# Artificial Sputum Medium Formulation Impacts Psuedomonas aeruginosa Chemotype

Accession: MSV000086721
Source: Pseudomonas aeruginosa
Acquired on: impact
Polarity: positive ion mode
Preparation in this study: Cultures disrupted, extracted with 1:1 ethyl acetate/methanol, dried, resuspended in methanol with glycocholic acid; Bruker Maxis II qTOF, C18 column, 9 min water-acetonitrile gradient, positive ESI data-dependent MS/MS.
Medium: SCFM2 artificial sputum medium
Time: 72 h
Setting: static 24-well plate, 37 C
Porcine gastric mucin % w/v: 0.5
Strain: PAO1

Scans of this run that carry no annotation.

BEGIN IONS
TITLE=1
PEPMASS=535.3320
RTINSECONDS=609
251.047 16
282.279 8
307.110 48
308.111 8
363.171 100
364.175 21
419.235 29
420.240 11
497.280 49
498.286 11
END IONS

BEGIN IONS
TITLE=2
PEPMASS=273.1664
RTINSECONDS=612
83.053 11
121.101 12
159.067 12
160.078 11
172.076 8
175.064 9
186.058 11
232.059 20
255.178 14
273.167 100
END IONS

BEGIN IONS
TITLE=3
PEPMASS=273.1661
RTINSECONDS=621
88.048 8
97.102 7
174.056 11
175.061 28
177.181 5
228.198 6
232.061 23
256.135 6
257.180 6
273.166 100
END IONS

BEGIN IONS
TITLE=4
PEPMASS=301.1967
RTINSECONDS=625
88.075 6
107.089 8
131.076 7
153.127 7
175.062 11
198.089 7
214.085 16
240.233 9
299.182 7
301.199 100
END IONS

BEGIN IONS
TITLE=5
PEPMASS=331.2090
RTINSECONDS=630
80.973 7
84.083 7
123.080 5
153.092 5
163.061 5
169.094 11
240.271 10
271.144 5
329.231 7
331.209 100
END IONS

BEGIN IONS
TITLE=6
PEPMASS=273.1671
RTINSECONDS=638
147.063 5
159.065 11
175.063 7
186.051 8
255.116 6
273.166 100
END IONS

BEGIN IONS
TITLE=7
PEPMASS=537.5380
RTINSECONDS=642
254.248 6
281.296 20
282.278 100
283.283 32
299.305 28
300.309 9
307.107 5
310.311 5
497.277 5
537.532 5
END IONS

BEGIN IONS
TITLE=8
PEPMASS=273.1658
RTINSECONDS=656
147.070 13
158.951 6
175.064 14
199.063 6
234.057 6
257.020 7
273.169 100
END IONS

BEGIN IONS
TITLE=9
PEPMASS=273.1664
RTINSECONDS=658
99.046 4
116.060 6
159.041 7
159.070 6
186.094 5
214.126 6
230.138 4
273.166 100
END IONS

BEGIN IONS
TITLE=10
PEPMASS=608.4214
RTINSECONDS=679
355.929 8
524.906 11
525.898 31
526.904 22
527.904 21
541.912 8
543.901 14
561.921 12
606.426 9
608.421 100
END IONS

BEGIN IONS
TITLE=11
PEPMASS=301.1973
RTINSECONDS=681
94.074 5
113.096 5
117.069 13
136.075 5
139.079 5
201.073 5
215.090 5
243.161 6
299.216 5
301.198 100
END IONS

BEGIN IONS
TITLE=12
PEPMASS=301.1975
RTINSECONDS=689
117.070 7
122.105 7
133.067 11
179.032 6
242.112 7
301.198 100
END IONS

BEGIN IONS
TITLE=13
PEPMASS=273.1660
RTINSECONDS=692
128.051 5
161.093 6
230.140 5
232.060 13
233.061 6
273.168 100
END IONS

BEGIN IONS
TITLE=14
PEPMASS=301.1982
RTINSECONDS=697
141.053 5
157.083 7
228.098 5
255.158 9
299.355 5
301.199 100
END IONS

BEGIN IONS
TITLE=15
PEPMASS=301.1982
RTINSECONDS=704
117.070 7
119.835 5
155.055 7
159.114 6
210.079 5
217.106 5
286.183 5
301.197 100
END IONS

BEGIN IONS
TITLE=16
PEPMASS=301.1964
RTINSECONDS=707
91.053 5
105.070 6
117.069 5
125.057 5
167.008 6
223.972 5
241.238 4
255.157 6
301.196 100
END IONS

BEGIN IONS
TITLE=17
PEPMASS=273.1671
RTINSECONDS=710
149.077 10
175.071 7
214.074 5
228.099 6
230.141 6
231.090 6
232.061 22
233.068 8
239.167 6
273.168 100
END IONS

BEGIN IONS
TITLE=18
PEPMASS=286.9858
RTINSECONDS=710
118.069 16
146.057 26
162.057 19
175.063 100
186.056 30
189.072 20
198.092 22
202.088 24
210.081 31
245.061 16
END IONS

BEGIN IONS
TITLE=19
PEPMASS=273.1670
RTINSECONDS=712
161.124 5
232.059 22
258.117 5
273.169 100
END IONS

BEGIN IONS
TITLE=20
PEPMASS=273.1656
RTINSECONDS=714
108.078 7
109.102 6
173.082 11
175.060 7
215.083 5
232.060 28
273.165 100
END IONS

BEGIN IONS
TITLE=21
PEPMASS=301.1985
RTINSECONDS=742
125.021 5
149.027 5
157.081 10
160.125 5
174.051 5
186.053 4
240.234 15
253.113 6
299.222 5
301.198 100
END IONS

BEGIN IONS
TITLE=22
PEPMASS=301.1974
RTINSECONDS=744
117.070 14
134.999 6
171.067 5
183.174 5
199.821 5
214.087 5
301.196 100
END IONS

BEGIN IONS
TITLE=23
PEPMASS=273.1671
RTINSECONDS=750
100.113 6
107.087 6
124.086 6
140.064 6
145.001 6
175.065 8
188.075 5
232.059 31
233.071 8
273.168 100
END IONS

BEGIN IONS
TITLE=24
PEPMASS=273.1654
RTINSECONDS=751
104.994 8
144.990 17
161.022 7
215.125 15
232.060 73
273.165 100
END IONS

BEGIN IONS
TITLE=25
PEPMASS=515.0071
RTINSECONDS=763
104.992 54
186.994 100
187.999 4
210.049 2
268.997 49
270.000 5
END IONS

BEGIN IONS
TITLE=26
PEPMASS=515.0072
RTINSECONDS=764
104.992 60
186.994 100
187.998 4
268.997 54
270.000 4
END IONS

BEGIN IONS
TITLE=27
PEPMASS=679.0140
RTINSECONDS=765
104.992 13
186.994 41
187.998 3
210.049 2
268.997 100
270.000 7
271.004 2
351.001 5
433.004 14
434.006 2
END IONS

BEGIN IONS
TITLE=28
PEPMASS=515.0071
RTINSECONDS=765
104.992 58
186.994 100
187.998 7
268.998 45
270.002 2
END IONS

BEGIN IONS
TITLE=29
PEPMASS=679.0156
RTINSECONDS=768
104.993 9
186.995 47
188.000 3
268.998 100
270.002 8
351.001 4
433.006 14
434.006 2
END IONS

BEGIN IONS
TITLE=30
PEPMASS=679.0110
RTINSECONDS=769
104.992 12
186.993 50
268.997 100
269.999 5
350.999 3
433.004 12
515.007 3
END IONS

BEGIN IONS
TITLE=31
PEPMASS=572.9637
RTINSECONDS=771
104.945 8
104.992 49
164.027 10
186.995 100
188.001 12
224.061 10
244.952 59
246.948 18
268.997 69
408.960 10
END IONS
